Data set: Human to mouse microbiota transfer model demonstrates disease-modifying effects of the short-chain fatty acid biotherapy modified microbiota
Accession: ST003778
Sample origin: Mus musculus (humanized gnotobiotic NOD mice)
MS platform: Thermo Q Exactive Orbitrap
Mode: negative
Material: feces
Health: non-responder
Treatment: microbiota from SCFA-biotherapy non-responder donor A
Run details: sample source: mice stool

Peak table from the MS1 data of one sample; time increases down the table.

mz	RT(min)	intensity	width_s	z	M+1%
330.0983	6.09	2.4e5	6	-	-
116.0504	6.10	2.5e5	28	-	-
269.0344	6.12	1.2e6	35	-	-
103.0400	6.12	6.7e5	51	-	-
268.9982	6.12	4.3e5	9	-	-
225.0405	6.13	3.9e5	65	-	-
118.9040	6.13	3.0e5	16	-	-
320.0778	6.13	2.8e5	18	-	-
137.0607	6.15	6.3e5	47	-	-
123.0451	6.15	5.6e5	57	-	-
380.1345	6.15	4.5e5	52	-	-
247.0824	6.16	3.0e5	24	-	-
215.0925	6.18	2.6e5	27	-	-
332.0418	6.18	2.5e5	29	-	-
254.0540	6.19	5.4e5	42	-	-
242.0666	6.21	6.1e5	33	-	-
278.2208	6.21	2.7e5	34	-	-
144.0665	6.21	2.4e5	10	-	-
168.0667	6.22	2.7e5	15	-	-
100.9855	6.24	2.3e6	135	-	-
144.9754	6.24	1.1e6	120	-	-
106.0409	6.33	7.0e5	7	-	-
87.0450	6.41	9.3e5	23	-	-
106.0410	6.48	5.8e5	4	-	-
166.9573	6.48	3.0e5	96	-	-
87.0450	6.55	1.0e6	7	-	-
94.9805	6.56	1.4e6	5	-	-
106.0410	6.58	8.6e5	5	-	-
289.1116	6.58	2.4e5	15	-	-
256.0657	6.65	4.6e5	15	-	-
87.0450	6.68	1.0e6	6	-	-
184.9678	6.71	3.9e5	86	-	-
217.1193	6.73	2.2e5	81	-	-
94.9805	6.76	1.4e6	13	-	-
106.0410	6.77	2.5e6	4	-	-
122.9675	6.77	4.5e5	99	-	-
353.0491	6.81	3.7e5	111	-	-
482.2525	6.81	2.3e5	35	-	-
108.9962	6.93	4.1e5	76	-	-
403.2698	6.99	2.5e5	32	-	-
106.0410	7.02	2.3e6	4	-	-
188.9392	7.02	4.0e5	75	-	-
264.1381	7.02	2.5e5	16	-	-
94.9805	7.13	1.4e6	24	-	-
87.0450	7.19	1.3e6	37	-	-
143.1077	7.23	7.4e5	34	-	-
135.9709	7.23	7.3e5	40	-	-
94.9805	7.28	1.5e6	5	-	-
221.1546	7.30	3.3e5	49	-	-
339.1562	7.31	2.6e5	23	-	-
106.0410	7.34	2.0e6	5	-	-
163.0622	7.34	2.6e5	5	-	-
593.3334	7.34	2.2e5	17	-	-
515.2881	7.36	3.9e5	27	-	-
284.2676	7.36	3.8e5	26	-	-
236.1050	7.39	2.3e5	19	-	-
227.2016	7.40	1.6e6	62	-	-
255.0665	7.40	9.5e5	21	-	-
194.9969	7.40	2.9e5	21	-	-
242.2206	7.40	2.8e5	48	-	-
283.2644	7.42	1.3e6	59	-	-
297.6732	7.42	2.7e5	24	-	-
486.3302	7.42	2.5e5	15	-	-
281.1299	7.45	1.1e6	18	-	-
199.1703	7.45	4.2e5	31	-	-
332.0420	7.45	2.3e5	15	-	-
316.1276	7.46	3.4e5	4	-	-
433.3316	7.46	3.3e5	9	-	-
285.1474	7.46	2.8e5	5	-	-
809.4684	7.48	1.5e6	17	1	51
207.0120	7.48	8.0e5	9	-	-
145.0514	7.48	6.1e5	5	-	-
768.4619	7.48	3.6e5	5	-	-
157.0509	7.48	3.6e5	21	-	-
515.3285	7.48	2.8e5	19	-	-
315.0989	7.49	3.4e5	12	-	-
469.2262	7.51	8.9e5	11	1	41
221.0125	7.51	4.9e5	9	-	-
129.0920	7.51	4.2e5	7	-	-
121.0406	7.51	3.5e5	42	-	-
150.9892	7.51	3.1e5	67	-	-
301.1443	7.52	1.9e6	18	-	-
116.9344	7.52	1.7e6	11	-	-
409.1912	7.52	1.3e6	5	-	-
941.5085	7.52	7.7e5	8	-	-
296.1631	7.52	7.4e5	3	-	-
289.1111	7.52	6.8e5	9	-	-
157.0868	7.52	6.3e5	9	-	-
238.0442	7.52	6.1e5	9	-	-
390.1670	7.52	5.8e5	5	-	-
248.0924	7.52	5.2e5	5	-	-
410.2891	7.52	4.8e5	4	-	-
273.1708	7.54	2.4e6	5	-	-
515.2987	7.54	2.2e6	5	-	-
256.0646	7.54	1.8e6	5	-	-
225.1133	7.54	1.0e6	5	-	-
391.1794	7.54	9.7e5	5	-	-
611.2554	7.54	8.8e5	5	-	-
255.1341	7.54	8.7e5	6	-	-
381.1922	7.54	7.9e5	5	-	-
493.1138	7.54	7.9e5	6	-	-
243.1710	7.54	7.4e5	6	-	-
170.9758	7.54	6.9e5	5	-	-
300.1932	7.54	6.0e5	4	-	-
494.1652	7.54	5.7e5	5	-	-
252.0599	7.54	5.5e5	11	-	-
519.3310	7.54	5.0e5	9	-	-
558.2670	7.54	5.0e5	7	-	-
284.1130	7.54	4.5e5	5	-	-
573.2728	7.55	1.6e6	6	-	-
495.1433	7.55	1.3e6	5	-	-
491.2870	7.55	1.1e6	5	-	-
411.2382	7.55	9.4e5	5	-	-
321.0974	7.55	9.1e5	6	-	-
511.1238	7.55	8.9e5	9	-	-
287.1290	7.55	8.0e5	5	-	-
485.3267	7.55	7.8e5	23	-	-
289.1282	7.55	7.5e5	7	-	-
327.1819	7.55	5.9e5	4	-	-
529.2842	7.55	5.4e5	4	-	-
314.1240	7.55	4.7e5	7	-	-
329.0692	7.55	4.3e5	8	-	-
251.1609	7.57	1.7e6	11	-	-
123.9020	7.57	1.4e6	8	-	-
675.3035	7.57	1.0e6	7	2	89
407.2073	7.57	7.3e5	5	-	-
324.1578	7.57	5.8e5	9	-	-
581.2782	7.57	5.3e5	5	-	-
487.3058	7.58	1.1e6	9	-	-
206.9969	7.58	8.1e5	5	-	-
621.4000	7.60	1.5e6	7	1	36
556.3238	7.60	1.0e6	5	-	-
353.1724	7.61	2.2e6	10	-	-
337.0391	7.61	2.1e6	5	-	-
196.5958	7.61	1.9e6	6	-	-
297.0976	7.61	1.5e6	10	-	-
497.1814	7.61	1.5e6	9	-	-
323.1404	7.61	1.4e6	7	-	-
351.0390	7.61	1.3e6	11	-	-
284.1264	7.63	2.5e6	14	-	-
376.1036	7.63	2.2e6	8	-	-
262.0723	7.63	2.0e6	7	-	-
639.1558	7.63	2.0e6	18	-	-
222.0889	7.63	1.9e6	20	-	-
260.0575	7.63	1.7e6	6	-	-
383.0981	7.63	1.6e6	9	-	-
141.0194	7.63	1.6e6	9	-	-
281.1145	7.63	1.6e6	7	-	-
654.2985	7.63	1.5e6	12	-	-
271.1292	7.64	2.5e6	6	-	-
379.1024	7.64	2.5e6	6	-	-
212.0927	7.64	2.5e6	6	-	-
334.0932	7.64	2.5e6	7	-	-
383.2073	7.64	2.4e6	5	-	-
167.0349	7.64	2.3e6	7	-	-
221.0932	7.64	2.3e6	7	-	-
653.3376	7.64	2.3e6	6	-	-
211.0812	7.64	2.2e6	7	-	-
413.1094	7.64	2.2e6	10	-	-
301.1071	7.64	2.1e6	7	-	-
279.1351	7.64	2.1e6	6	-	-
364.1041	7.64	2.1e6	7	-	-
413.1707	7.64	2.1e6	5	-	-
280.1189	7.64	2.1e6	6	-	-
139.0401	7.64	2.1e6	8	-	-
207.0667	7.64	2.0e6	5	-	-
394.1143	7.64	2.0e6	9	-	-
621.2664	7.64	2.0e6	5	-	-
282.0976	7.64	2.0e6	9	-	-
155.0350	7.64	2.0e6	6	-	-
183.0663	7.64	2.0e6	7	-	-
333.1347	7.64	1.9e6	9	-	-
320.1136	7.64	1.9e6	7	-	-
233.1029	7.64	1.9e6	10	-	-
493.1614	7.64	1.9e6	4	-	-
226.1088	7.64	1.9e6	8	-	-
338.1245	7.64	1.9e6	7	-	-
265.0717	7.64	1.9e6	7	-	-
208.0615	7.64	1.8e6	8	-	-
235.1081	7.64	1.8e6	5	-	-
182.0823	7.64	1.8e6	5	-	-
366.1191	7.64	1.7e6	8	-	-
360.1095	7.64	1.7e6	7	-	-
241.0988	7.64	1.6e6	7	-	-
365.1353	7.64	1.6e6	7	-	-
134.0472	7.64	1.6e6	6	-	-
273.0767	7.64	1.6e6	7	-	-
259.1188	7.64	1.5e6	10	-	-
349.0929	7.64	1.5e6	9	-	-
237.0772	7.64	1.5e6	9	-	-
285.0977	7.64	1.4e6	8	-	-
211.1340	7.64	1.4e6	7	-	-
261.0879	7.64	1.3e6	10	-	-
363.1087	7.64	1.3e6	9	-	-
278.1035	7.66	2.5e6	5	-	-
296.1137	7.66	2.5e6	7	-	-
396.1294	7.66	2.5e6	5	-	-
209.0456	7.66	2.5e6	9	-	-
393.1944	7.66	2.5e6	6	-	-
327.2174	7.66	2.4e6	5	-	-
389.1641	7.66	2.4e6	6	-	-
354.1194	7.66	2.3e6	6	-	-
322.0934	7.66	2.3e6	8	-	-
215.6176	7.66	2.3e6	8	-	-
421.2592	7.66	2.3e6	10	-	-
266.1032	7.66	2.3e6	10	-	-
260.1142	7.66	2.3e6	7	-	-
637.3079	7.66	2.2e6	12	-	-
265.1446	7.66	2.2e6	5	-	-
306.0982	7.66	2.2e6	6	-	-
339.0721	7.66	2.2e6	9	-	-
349.1409	7.66	2.2e6	10	-	-
183.0774	7.66	2.1e6	5	-	-
225.0407	7.66	2.1e6	8	-	-
309.1458	7.66	2.1e6	6	-	-
244.0831	7.66	2.1e6	10	-	-
409.2594	7.66	2.1e6	6	-	-
293.0669	7.66	2.0e6	7	-	-
260.6154	7.66	2.0e6	6	-	-
273.0983	7.66	2.0e6	5	-	-
223.1088	7.66	2.0e6	5	-	-
188.0928	7.66	2.0e6	39	-	-
340.1394	7.66	2.0e6	11	-	-
200.0929	7.66	2.0e6	8	-	-
271.1550	7.66	2.0e6	4	-	-
365.0871	7.66	2.0e6	8	-	-
300.1090	7.66	2.0e6	6	-	-
362.1243	7.66	2.0e6	6	-	-
401.2179	7.66	1.9e6	6	-	-
157.0505	7.66	1.9e6	6	-	-
339.1559	7.66	1.9e6	8	-	-
385.1136	7.66	1.9e6	8	-	-
326.1245	7.66	1.9e6	5	-	-
397.1133	7.66	1.9e6	8	-	-
299.0769	7.66	1.9e6	9	-	-
393.2646	7.66	1.9e6	5	-	-
471.2414	7.66	1.8e6	13	-	-
421.1603	7.66	1.8e6	8	-	-
276.0874	7.66	1.8e6	7	-	-
349.2015	7.66	1.7e6	8	-	-
165.0669	7.66	1.7e6	6	-	-
304.0831	7.66	1.7e6	7	-	-
214.6100	7.66	1.7e6	5	-	-
258.0982	7.66	1.7e6	5	-	-
341.1971	7.66	1.7e6	5	-	-
357.1190	7.66	1.7e6	7	-	-
310.1293	7.66	1.7e6	7	-	-
316.0831	7.66	1.6e6	5	-	-
513.1756	7.66	1.6e6	8	-	-
315.1073	7.66	1.6e6	8	-	-
284.1131	7.66	1.6e6	5	-	-
302.1719	7.66	1.6e6	6	-	-
235.0616	7.66	1.6e6	9	-	-
351.2174	7.66	1.6e6	11	-	-
429.1997	7.66	1.6e6	6	-	-
373.1128	7.66	1.5e6	6	-	-
277.0719	7.66	1.5e6	9	-	-
251.1030	7.66	1.5e6	6	-	-
230.1034	7.66	1.4e6	9	-	-
290.0687	7.66	1.4e6	8	-	-
368.1350	7.66	1.4e6	7	-	-
87.0086	7.66	1.4e6	9	-	-
215.1400	7.66	1.4e6	5	-	-
195.0315	7.66	1.4e6	8	-	-
229.1449	7.66	1.4e6	5	-	-
361.0925	7.66	1.4e6	8	-	-
197.0822	7.66	1.4e6	10	-	-
297.1459	7.66	1.3e6	11	-	-
263.0565	7.66	1.3e6	10	-	-
357.1912	7.66	1.3e6	6	-	-
345.0981	7.66	1.3e6	12	-	-
111.0450	7.66	1.3e6	8	-	-
449.1081	7.66	1.3e6	10	-	-
342.1179	7.66	1.3e6	10	-	-
171.0664	7.66	1.3e6	9	-	-
116.0717	7.66	1.2e6	5	-	-
154.0511	7.66	1.2e6	6	-	-
375.1777	7.67	2.4e6	8	-	-
159.0299	7.67	2.3e6	7	-	-
131.0349	7.67	2.3e6	6	-	-
236.0912	7.67	2.3e6	8	-	-
281.0665	7.67	2.2e6	9	-	-
247.1188	7.67	2.2e6	10	-	-
336.1084	7.67	2.2e6	8	-	-
204.0329	7.67	2.2e6	6	-	-
191.0564	7.67	2.2e6	6	-	-
266.0668	7.67	2.2e6	8	-	-
309.0976	7.67	2.1e6	7	-	-
309.0619	7.67	2.1e6	8	-	-
168.0667	7.67	2.1e6	7	-	-
247.0823	7.67	2.0e6	11	-	-
182.0458	7.67	2.0e6	7	-	-
394.0859	7.67	2.0e6	7	-	-
266.1271	7.67	2.0e6	4	-	-
352.1037	7.67	1.9e6	7	-	-
129.0557	7.67	1.9e6	24	-	-
339.1082	7.67	1.8e6	8	-	-
357.0810	7.67	1.7e6	8	-	-
251.1126	7.67	1.7e6	8	-	-
170.0823	7.67	1.7e6	7	-	-
275.0777	7.67	1.7e6	21	-	-
216.0779	7.67	1.7e6	7	-	-
228.0510	7.67	1.7e6	8	-	-
320.0782	7.67	1.6e6	9	-	-
151.0514	7.67	1.6e6	4	-	-
197.0931	7.67	1.5e6	9	-	-
268.1192	7.67	1.5e6	6	-	-
289.1658	7.67	1.5e6	15	-	-
284.0778	7.67	1.5e6	8	-	-
315.1432	7.67	1.5e6	12	-	-
297.0610	7.67	1.5e6	8	-	-
328.1030	7.67	1.5e6	5	-	-
272.1613	7.67	1.5e6	6	-	-
298.0936	7.67	1.4e6	9	-	-
210.0877	7.67	1.4e6	6	-	-
137.0244	7.67	1.3e6	9	-	-
396.1021	7.67	1.3e6	9	-	-
174.0974	7.67	1.2e6	6	-	-
145.0506	7.69	2.0e6	12	-	-
167.0462	7.69	2.0e6	5	-	-
147.0300	7.69	1.9e6	7	-	-
304.5712	7.69	1.8e6	7	-	-
153.0556	7.69	1.8e6	7	-	-
235.0280	7.69	1.7e6	9	-	-
244.6154	7.69	1.6e6	8	-	-
194.0457	7.69	1.4e6	9	-	-
147.0658	7.69	1.1e6	38	-	-
609.1452	7.70	1.7e6	19	-	-
306.1573	7.70	1.3e6	9	-	-
246.0982	7.70	1.1e6	4	-	-
126.0560	7.70	9.4e5	6	-	-
168.0303	7.72	2.0e6	8	-	-
277.2173	7.72	8.7e5	5	-	-
229.0819	7.72	8.4e5	16	-	-
545.1290	7.73	9.3e5	22	-	-
260.0784	7.75	2.1e6	14	-	-
549.2373	7.75	1.8e6	10	-	-
96.0454	7.75	9.6e5	5	-	-
219.0788	7.75	6.7e5	14	-	-
313.1066	7.76	8.2e5	9	-	-
459.1290	7.76	7.4e5	13	-	-
350.1241	7.76	5.2e5	21	-	-
354.0648	7.76	5.0e5	9	-	-
198.0490	7.76	4.6e5	6	-	-
281.1258	7.78	5.3e5	52	-	-
321.0976	7.78	3.9e5	8	-	-
289.0629	7.79	1.1e6	16	-	-
293.1758	7.79	8.7e5	215	-	-
349.1519	7.79	7.0e5	18	-	-
369.1184	7.79	4.0e5	19	-	-
201.1139	7.79	3.7e5	5	-	-
286.0438	7.81	1.9e6	24	-	-
236.0924	7.81	5.7e5	25	-	-
180.0335	7.82	9.5e5	11	-	-
256.0944	7.82	8.5e5	13	-	-
234.0883	7.82	5.8e5	23	-	-
292.1185	7.82	5.1e5	15	-	-
313.1412	7.82	4.3e5	25	-	-
321.0619	7.82	4.0e5	20	-	-
292.0499	7.82	2.9e5	7	-	-
317.1029	7.82	2.9e5	9	-	-
197.0127	7.84	7.3e5	11	-	-
263.0772	7.84	6.4e5	15	-	-
283.0945	7.84	4.4e5	15	-	-
491.1250	7.85	5.9e5	14	-	-
274.1294	7.85	4.9e5	12	-	-
274.0751	7.85	4.7e5	28	-	-
135.0451	7.85	4.4e5	58	-	-
267.0989	7.85	4.4e5	8	-	-
457.3682	7.85	4.1e5	24	-	-
191.0824	7.85	3.9e5	7	-	-
314.1232	7.85	3.6e5	15	-	-
168.0777	7.85	3.4e5	5	-	-
261.1344	7.85	3.4e5	6	-	-
154.0623	7.85	3.1e5	9	-	-
461.1083	7.87	1.6e6	22	-	-
165.0700	7.87	9.6e5	13	-	-
164.0715	7.87	8.4e5	16	-	-
187.0379	7.87	6.7e5	13	-	-
431.1815	7.87	6.3e5	9	-	-
349.0024	7.87	5.8e5	18	-	-
256.2362	7.87	4.9e5	84	-	-
137.0356	7.87	4.7e5	17	-	-
189.0556	7.87	3.9e5	8	-	-
232.0725	7.87	3.5e5	15	-	-
514.3260	7.87	3.5e5	6	-	-
157.0694	7.87	3.5e5	8	-	-
314.1378	7.87	2.8e5	14	-	-
437.1562	7.88	4.5e5	15	-	-
276.0875	7.88	4.2e5	16	-	-
305.1055	7.88	4.1e5	10	-	-
157.0868	7.88	3.4e5	9	-	-
436.1251	7.88	3.1e5	10	-	-
229.1188	7.88	2.8e5	6	-	-
181.0692	7.90	6.9e5	17	-	-
286.1294	7.90	6.0e5	24	-	-
203.0354	7.90	4.7e5	11	-	-
332.0620	7.90	3.5e5	10	-	-
305.0699	7.90	3.2e5	19	-	-
267.1464	7.91	6.7e5	23	-	-
